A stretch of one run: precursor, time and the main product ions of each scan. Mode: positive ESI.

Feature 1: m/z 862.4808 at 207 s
>10% | 862.4846,593.2802,335.2181,349.2420,752.3995
<10% | 222.1301,777.4321,860.4717,708.3463,753.3859

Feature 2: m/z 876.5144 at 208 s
>10% | 876.5142,766.4030,681.3491,791.4602,767.4061,792.4646,682.3497
<10% | 793.4630,768.4081,683.3510

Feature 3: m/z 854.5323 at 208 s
>10% | 134.0712,567.3408,457.2280,193.1391,568.3436
<10% | 135.0745,449.2719,458.2312,225.0952,346.2026

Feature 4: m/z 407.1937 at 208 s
>10% | 105.0048,105.0411,303.1263,407.1925,251.0919,225.0731
<10% | 106.0458,106.0095,329.1407,304.1307

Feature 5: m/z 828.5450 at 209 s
>10% | 222.1319,335.2244,448.3140,561.4003,336.2259,419.1564,223.1343,674.4869,196.1144
<10% | 449.3171

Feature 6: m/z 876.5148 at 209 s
>10% | 876.5139,766.4036,791.4606,681.3491,767.4057,792.4626,682.3517
<10% | 793.4677,768.4089,683.3516

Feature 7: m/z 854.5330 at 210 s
>10% | 134.0714,457.2285,567.3414,193.1394,568.3455
<10% | 449.2707,135.0745,458.2323,335.2140,225.0949

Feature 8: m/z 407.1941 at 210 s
>10% | 105.0049,105.0410,303.1258,407.1935,251.0913,225.0737
<10% | 106.0084,106.0452,329.1423,304.1288

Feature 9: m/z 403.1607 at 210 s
>10% | 105.0412,105.0053,303.1258,251.0923,403.1606,400.2755
<10% | 329.1425,217.1412,257.2119,147.0206

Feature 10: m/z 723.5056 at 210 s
>10% | 723.5026
<10% | 721.4061,321.2312,348.2755,422.2997,404.1672,151.0867,105.0412,141.0447

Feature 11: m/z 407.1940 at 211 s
>10% | 105.0048,105.0411,303.1257,407.1924,251.0924
<10% | 106.0087,106.0456,329.1441,225.0733,103.0247

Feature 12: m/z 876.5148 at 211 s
>10% | 876.5141,766.4015,681.3485,791.4599,767.4073,792.4642,682.3511
<10% | 793.4666,768.4081,683.3538

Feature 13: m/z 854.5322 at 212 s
>10% | 134.0714,457.2286,567.3408,568.3431,458.2315
<10% | 193.1394,135.0744,449.2712,225.0955,180.0827

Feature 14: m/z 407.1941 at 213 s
>10% | 105.0048,105.0413,303.1263,407.1925,251.0912,106.0443
<10% | 225.0733,106.0086,329.1443,304.1289

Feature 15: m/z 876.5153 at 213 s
>10% | 876.5137,766.4030,681.3499,791.4603,767.4073,792.4662,682.3542
<10% | 793.4623,768.4075,683.3574

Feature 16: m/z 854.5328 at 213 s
>10% | 134.0715,567.3395,457.2291,568.3441
<10% | 193.1405,135.0748,458.2303,449.2722,225.0935,296.1381

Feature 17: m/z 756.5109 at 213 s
>10% | 278.1438,141.0666,304.1621,330.1792,193.1031,167.0865,351.2446,348.2776,356.1983,279.1463

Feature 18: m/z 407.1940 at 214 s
>10% | 105.0049,105.0410,303.1268,251.0921,407.1946,106.0449
<10% | 329.1429,225.0738,106.0087,304.1323

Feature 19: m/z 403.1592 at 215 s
>10% | 105.0413,105.0052,191.1233,257.2131,217.1428,303.1259,403.1595,163.1272,251.0925,273.2071

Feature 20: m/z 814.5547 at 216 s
>10% | 278.1439,330.1784,304.1616,193.1025,141.0670,167.0841,356.1953,279.1480,331.1823,407.1953

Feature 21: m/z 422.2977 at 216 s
>10% | 422.2969,105.0414,114.1018,314.1501,313.1486,392.1999
<10% | 235.0971,133.0392,149.0376,115.1042

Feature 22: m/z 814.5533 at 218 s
>10% | 278.1457,304.1617,330.1785,141.0663,193.1031,356.1956,167.0850,219.1216,382.2123,324.1679

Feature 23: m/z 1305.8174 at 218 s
>10% | 196.1141,197.1149,294.1678
<10% | 1078.6627,681.4001,1079.6693,771.5079,1273.8002,1274.7928,211.1274

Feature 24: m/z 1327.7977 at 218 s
>10% | 1327.7992
<10% | 196.1150,197.1157,1296.7446,1295.7628,294.1690

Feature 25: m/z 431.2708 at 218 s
>10% | 431.2712,389.2231,205.9914,105.0044,135.0552
<10% | 357.1940,390.2281,105.0416,145.0746,270.1348

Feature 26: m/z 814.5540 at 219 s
>10% | 278.1448,304.1614,330.1787,141.0665,167.0850,193.1031,356.1977,219.1211,279.1475,331.1813

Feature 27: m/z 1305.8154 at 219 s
>10% | 196.1143,197.1160,294.1711
<10% | 1078.6609,681.3970,1079.6667,485.2751,771.5044,1273.7856,886.5685

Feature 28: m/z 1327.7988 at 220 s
>10% | 1327.7988
<10% | 196.1154,1002.6029,1296.7581,197.1115,672.8768

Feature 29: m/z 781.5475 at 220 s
>10% | 781.5468
<10% | 324.2178,437.3059,142.0649,749.5236,422.3011,211.1277,196.1117,779.4443,778.5508

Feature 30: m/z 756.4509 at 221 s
>10% | 324.2180,437.3060,211.1267,438.3113,126.0291,325.2218,628.4069
<10% | 196.1143,195.1299,274.1322

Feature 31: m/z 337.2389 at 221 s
>10% | 224.1476,139.0867,196.1512,256.2498,95.0576
<10% | 111.0882,225.1562,121.0746,149.1089,117.0400

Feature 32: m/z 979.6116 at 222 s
>10% | 337.2389,224.1477,338.2422
<10% | 225.1510,324.2180,547.3852,437.3073,339.2455,196.1507

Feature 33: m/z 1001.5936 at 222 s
>10% | 1001.5929
<10% | 337.2432,509.2769,338.2396

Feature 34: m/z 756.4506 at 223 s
>10% | 324.2181,437.3073,211.1263,325.2194,126.0294,438.3095,196.1142,628.4052
<10% | 142.0610,629.4100

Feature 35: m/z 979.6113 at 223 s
>10% | 337.2388,224.1481,338.2416
<10% | 225.1515,324.2186,547.3818,437.3069,339.2462,660.4706

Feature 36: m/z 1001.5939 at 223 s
>10% | 1001.5937,337.2398
<10% | 224.1471,338.2412,222.1321,462.2299,851.5636,660.4657,225.1484,464.2280

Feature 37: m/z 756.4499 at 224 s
>10% | 324.2182,437.3064,211.1261,325.2205,126.0294,438.3093,196.1147,628.4104
<10% | 142.0615,86.0649

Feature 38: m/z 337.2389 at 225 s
>10% | 224.1479,139.0876,256.2490,196.1516,296.1939,225.1489,121.0748
<10% | 93.0395,69.0369,96.0136

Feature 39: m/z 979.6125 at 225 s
>10% | 337.2390,224.1479,338.2426
<10% | 225.1514,547.3817,324.2184,437.3074,339.2428,660.4736

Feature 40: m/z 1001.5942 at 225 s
>10% | 337.2389,1001.5945,224.1478,338.2435
<10% | 547.3831,225.1511,437.3058,324.2176,660.4726,628.4095

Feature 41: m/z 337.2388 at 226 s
>10% | 224.1475,196.1501,139.0867,121.0748,225.1500
<10% | 114.0625,256.2506,140.0890,93.0408,69.0361

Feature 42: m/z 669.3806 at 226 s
>10% | 142.0621,324.2177,114.0637,515.3206,220.0802,211.1264,255.1569,196.1142,402.2331,192.0829

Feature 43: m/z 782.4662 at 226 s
>10% | 324.2180,437.3070,211.1264,628.4060,438.3103,325.2212,126.0288,196.1147,629.4090
<10% | 142.0620

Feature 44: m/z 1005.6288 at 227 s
>10% | 337.2389,224.1479,338.2421
<10% | 225.1512,547.3828,437.3065,660.4698,324.2174,339.2442,548.3875

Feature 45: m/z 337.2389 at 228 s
>10% | 224.1476,139.0875,196.1505,225.1497,121.0742
<10% | 69.0354,97.0339,111.0896,337.2401,197.1540

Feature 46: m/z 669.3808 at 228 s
>10% | 142.0621,324.2177,114.0638,515.3198,220.0800,211.1261,402.2318,255.1554,192.0829,325.2213

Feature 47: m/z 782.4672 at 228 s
>10% | 324.2179,437.3068,211.1264,628.4075,438.3099,325.2213,126.0289,629.4089,196.1138,142.0624

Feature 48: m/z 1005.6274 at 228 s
>10% | 337.2389,224.1479,338.2420
<10% | 547.3832,225.1513,437.3069,660.4699,324.2177,339.2455,548.3874

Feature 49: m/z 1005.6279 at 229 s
>10% | 337.2391,224.1479,338.2422
<10% | 225.1515,547.3840,437.3068,324.2177,660.4708,339.2450,548.3860

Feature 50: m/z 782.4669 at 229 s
>10% | 324.2177,437.3067,211.1260,628.4066,438.3100,325.2209,196.1143,126.0291,629.4084
<10% | 142.0615

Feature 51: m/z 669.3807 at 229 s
>10% | 142.0621,324.2170,114.0639,515.3200,220.0799,211.1270,255.1556,402.2330,325.2205,192.0833

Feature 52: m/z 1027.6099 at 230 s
>10% | 1027.6089
<10% | 522.2841

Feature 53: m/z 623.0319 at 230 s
>10% | 623.0319,540.0041,477.9861,558.0146,393.9635,475.9898,455.9834,415.9659,413.9709
<10% | 331.9433

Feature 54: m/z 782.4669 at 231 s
>10% | 324.2176,437.3071,211.1261,628.4062,438.3099,325.2206,126.0286,196.1144,274.1312,629.4111

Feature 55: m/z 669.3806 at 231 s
>10% | 142.0620,324.2178,114.0640,515.3198,220.0799,211.1261,255.1555,402.2321,192.0828,196.1150

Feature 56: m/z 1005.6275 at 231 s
>10% | 337.2389,224.1479,338.2422
<10% | 225.1512,547.3832,437.3062,660.4692,324.2176,339.2448,548.3856

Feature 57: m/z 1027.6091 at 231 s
>10% | 1027.6096
<10% | 522.2817,538.2966,510.2376,539.2970

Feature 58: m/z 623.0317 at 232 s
>10% | 623.0317,540.0043,477.9855,558.0148,475.9899,393.9631,455.9826,413.9693,415.9676,541.0061

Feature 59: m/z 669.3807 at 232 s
>10% | 142.0620,324.2176,114.0639,515.3189,220.0793,211.1265,255.1552,196.1143,192.0824,402.2315

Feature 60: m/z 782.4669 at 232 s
>10% | 324.2173,437.3071,211.1262,628.4064,325.2221,438.3092,126.0294,196.1141
<10% | 274.1306,629.4108

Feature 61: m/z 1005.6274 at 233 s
>10% | 337.2389,224.1479,338.2423
<10% | 225.1508,547.3831,437.3069,660.4696,324.2179,339.2438

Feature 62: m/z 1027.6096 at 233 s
>10% | 1027.6093
<10% | 538.2975,510.2402,512.2409,536.3263,511.2395,541.2929,535.3159,537.2030,537.2352

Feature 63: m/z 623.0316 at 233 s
>10% | 623.0317,540.0038,477.9860,558.0145,475.9893,455.9830,393.9638,415.9664,413.9713
<10% | 541.0057

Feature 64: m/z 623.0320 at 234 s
>10% | 623.0317,540.0042,477.9857,558.0154,393.9631,475.9897,455.9832,413.9709,415.9660,331.9434

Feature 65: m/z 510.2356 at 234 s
>10% | 510.2350
<10% | 311.2841,224.1496,507.3067,117.0417,337.2420,507.2587,105.0405,261.0760,145.0438

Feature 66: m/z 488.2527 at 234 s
>10% | 164.0850,224.1115,193.0667,151.0520,165.0883
<10% | 225.1141,133.0398,161.0375,194.0697,152.0565

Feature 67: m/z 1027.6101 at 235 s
>10% | 1027.6101,510.2320,512.2346,538.2990
<10% | 511.2416,1025.5826,538.2357,536.3277,539.2254,539.2962

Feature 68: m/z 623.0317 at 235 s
>10% | 623.0313,540.0040,477.9850,558.0143,393.9636,475.9897,455.9836,415.9669,413.9698,331.9439

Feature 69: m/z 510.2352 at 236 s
>10% | 510.2344
<10% | 117.0429,507.3034,508.3235,229.0843,261.0760,131.0242,361.1425,215.0672,247.0965

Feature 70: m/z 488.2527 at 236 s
>10% | 164.0850,224.1112,193.0663,151.0520,165.0879,133.0392
<10% | 225.1139,194.0702,161.0367,152.0547

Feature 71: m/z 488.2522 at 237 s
>10% | 164.0851,224.1115,193.0665,151.0518,165.0880
<10% | 133.0389,225.1144,161.0375,194.0700,152.0563

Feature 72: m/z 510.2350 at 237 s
>10% | 510.2350
<10% | 117.0424,245.0805,121.0382,507.3033,105.0417,145.0796,247.0965,231.0985,123.0523

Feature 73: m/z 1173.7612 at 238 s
>10% | 831.5679,718.4821,832.5710,388.2518,142.0618,605.3934,353.2090,275.1619,719.4835,1173.7587

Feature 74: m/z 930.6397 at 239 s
>10% | 224.1477,278.1450,330.1779,141.0666,304.1613,356.1950,167.0849,448.3118,193.1034,225.1499

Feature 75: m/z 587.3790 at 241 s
>10% | 142.0623,388.2533,255.1568,134.0712,173.1111,114.0631,171.0556,275.1626,558.0140,240.1186

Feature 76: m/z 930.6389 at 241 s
>10% | 224.1473,278.1448,330.1786,304.1608,141.0667,167.0848,193.1031,448.3121,356.1960,225.1493

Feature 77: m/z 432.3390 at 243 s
>10% | 432.3401,105.0416,329.1433,251.0912,311.2850
<10% | 105.0052,330.1487,225.0704,312.2878,106.0438

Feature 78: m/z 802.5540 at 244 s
>10% | 280.1602,306.1779,332.1946,127.0501,179.0862,153.0683,358.2104,281.1631,326.1839,205.1040

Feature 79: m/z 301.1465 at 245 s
>10% | 145.0410,223.0957,117.0430,103.0257,224.0976,115.0268,105.0407,194.0538
<10% | 208.0697,195.0597

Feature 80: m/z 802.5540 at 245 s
>10% | 280.1601,306.1765,332.1943,127.0493,153.0682,358.2128,179.0867,307.1808,205.1045,281.1626

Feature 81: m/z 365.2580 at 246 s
>10% | 117.0432,365.2566,119.0598,83.0522
<10% | 97.0727,231.1027,363.1626,205.0809,100.0819,284.2825

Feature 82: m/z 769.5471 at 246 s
>10% | 769.5460
<10% | 767.5255,400.3149,367.2691,418.3244,767.3792,432.3398,767.4264,766.3505,766.4659

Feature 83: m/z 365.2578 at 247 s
>10% | 365.2573,117.0423,363.3367,231.0970,119.0583,95.0555
<10% | 128.0827,83.0543,91.0264,109.0733

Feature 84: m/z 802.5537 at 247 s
>10% | 280.1597,306.1767,332.1939,127.0496,179.0866,153.0665,358.2119,307.1796,384.2288,326.1824

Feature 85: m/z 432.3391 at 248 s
>10% | 432.3391,311.2850
<10% | 249.0756,105.0403,312.2868,100.0833,430.2537,400.3051,396.2014

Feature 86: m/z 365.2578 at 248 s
>10% | 365.2576,117.0424,95.0555,119.0589
<10% | 109.0736,229.0846,231.1002,81.0372,105.0399,133.0411

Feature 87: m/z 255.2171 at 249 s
>10% | 95.0550,102.0615,97.0713,109.0737,83.0540,107.0572,155.0859,88.0450,130.0967,117.0408

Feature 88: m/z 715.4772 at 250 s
>10% | 142.0623,324.2180,211.1264,114.0645,534.3647,715.4767,325.2230,183.1287,437.3057,448.7924

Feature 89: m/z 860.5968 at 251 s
>10% | 280.1606,332.1945,306.1764,153.0680,179.0862,127.0497,358.2129,205.1033,326.1834,384.2275

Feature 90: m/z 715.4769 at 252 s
>10% | 142.0621,324.2171,211.1261,114.0636,534.3646,448.7909,715.4742,325.2216,437.3080,372.2205

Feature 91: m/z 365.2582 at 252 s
>10% | 365.2583,117.0425,131.0236,119.0590
<10% | 231.1022,133.0387,109.0739,81.0380,217.0784,91.0243

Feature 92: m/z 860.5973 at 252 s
>10% | 280.1600,332.1947,306.1771,179.0858,127.0499,153.0678,358.2100,205.1044,281.1632,384.2301

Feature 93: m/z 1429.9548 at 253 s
>10% | 647.4498,1429.9535,142.0623,648.4543,324.2178,211.1259,534.3638,114.0643,437.3084,783.5067

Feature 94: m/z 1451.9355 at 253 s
>10% | 1451.9370
<10% | 1329.8210,1332.8418,1330.8032

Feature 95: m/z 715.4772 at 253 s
>10% | 142.0616,211.1261,324.2179,114.0639,534.3621,448.7910,325.2206,437.3082,372.2197,196.1143

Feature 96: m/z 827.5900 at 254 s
>10% | 827.5899
<10% | 224.1478,337.2362,825.5685,825.4882,434.2970,400.3141,825.4399,563.4273,401.3196

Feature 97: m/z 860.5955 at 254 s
>10% | 280.1598,332.1940,306.1771,179.0864,127.0497,358.2100,153.0674,205.1035,384.2265,333.1964

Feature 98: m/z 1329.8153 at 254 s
>10% | 1329.8156
<10% | 196.1123,1298.7957,197.1191,1297.7849,1029.6146,1286.7964

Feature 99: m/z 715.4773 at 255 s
>10% | 324.2172,142.0619,211.1265,114.0640,534.3631,448.7899,325.2209,437.3072,715.4725,196.1161

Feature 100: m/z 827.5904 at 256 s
>10% | 827.5906
<10% | 224.1474,337.2376,434.2951,825.5716,450.3238,825.4889,676.5078,563.4115,400.3139

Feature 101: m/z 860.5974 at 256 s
>10% | 280.1598,332.1946,306.1770,179.0867,153.0678,358.2122,127.0490,205.1030,384.2279,326.1861

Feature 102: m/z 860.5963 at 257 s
>10% | 280.1593,332.1948,306.1770,358.2119,153.0679,179.0867,127.0508,384.2301,205.1032,281.1636

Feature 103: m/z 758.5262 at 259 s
>10% | 280.1596,306.1771,332.1945,141.0662,167.0856,281.1620,193.1028,358.2112,219.1217,307.1811

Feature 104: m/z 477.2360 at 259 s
>10% | 477.2364,434.2963,117.0424,244.0966
<10% | 239.0906,475.2234,245.0784,435.2988,299.1283,281.1031

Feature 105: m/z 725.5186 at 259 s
>10% | 725.5198
<10% | 723.3749,722.4406,309.2316,723.3046,117.0441,109.0745,177.1099,434.2951

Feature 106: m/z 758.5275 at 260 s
>10% | 280.1600,306.1768,332.1943,141.0663,167.0848,193.1022,281.1628,358.2107,307.1800,333.1978

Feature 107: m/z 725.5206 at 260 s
>10% | 725.5203
<10% | 723.4253,117.0408,142.0613,434.2991,105.0414

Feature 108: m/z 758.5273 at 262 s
>10% | 280.1606,306.1775,332.1942,141.0666,167.0850,193.1031,281.1634,358.2122,307.1803,333.1978

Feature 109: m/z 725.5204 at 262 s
>10% | 725.5204
<10% | 723.4077

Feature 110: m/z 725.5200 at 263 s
>10% | 725.5198
<10% | 723.3862,362.2971,693.4933,117.0424,723.4526,333.2278

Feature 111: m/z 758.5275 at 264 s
>10% | 280.1594,306.1769,332.1941,141.0671,167.0851,193.1027,358.2106,281.1629,219.1208,333.1972

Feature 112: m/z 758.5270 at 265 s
>10% | 280.1598,306.1775,332.1937,141.0669,167.0841,193.1020,358.2113,281.1630
<10% | 307.1810,333.1968

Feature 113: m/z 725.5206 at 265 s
>10% | 725.5195
<10% | 362.2947,363.2976,723.4222,722.4528,247.0919

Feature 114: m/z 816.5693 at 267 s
>10% | 280.1602,306.1766,141.0664,332.1945,167.0851,193.1028,358.2111,281.1635,219.1202,333.1977

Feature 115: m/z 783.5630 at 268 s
>10% | 783.5632
<10% | 781.4298,780.5070,781.5273,362.2908

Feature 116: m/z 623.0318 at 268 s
>10% | 623.0316,540.0042,477.9856,558.0154,475.9903,393.9630,455.9832,413.9702,415.9661,331.9441

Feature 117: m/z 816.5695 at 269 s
>10% | 280.1600,332.1948,306.1773,141.0667,193.1031,167.0849,358.2118,281.1640,219.1214,333.1974

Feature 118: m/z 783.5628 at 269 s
>10% | 783.5628
<10% | 402.3278

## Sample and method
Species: Moorena bouillonii
Acquired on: impact HD
Sample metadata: latitude and longitude as deposited: 13.65 N, 144.85 E; setting: Guam; shrimp association: nonshrimp; material: cyanobacterial biomass; extract: dichloromethane-methanol (2:1)
Title: Moorena bouillonii extracts
Accession: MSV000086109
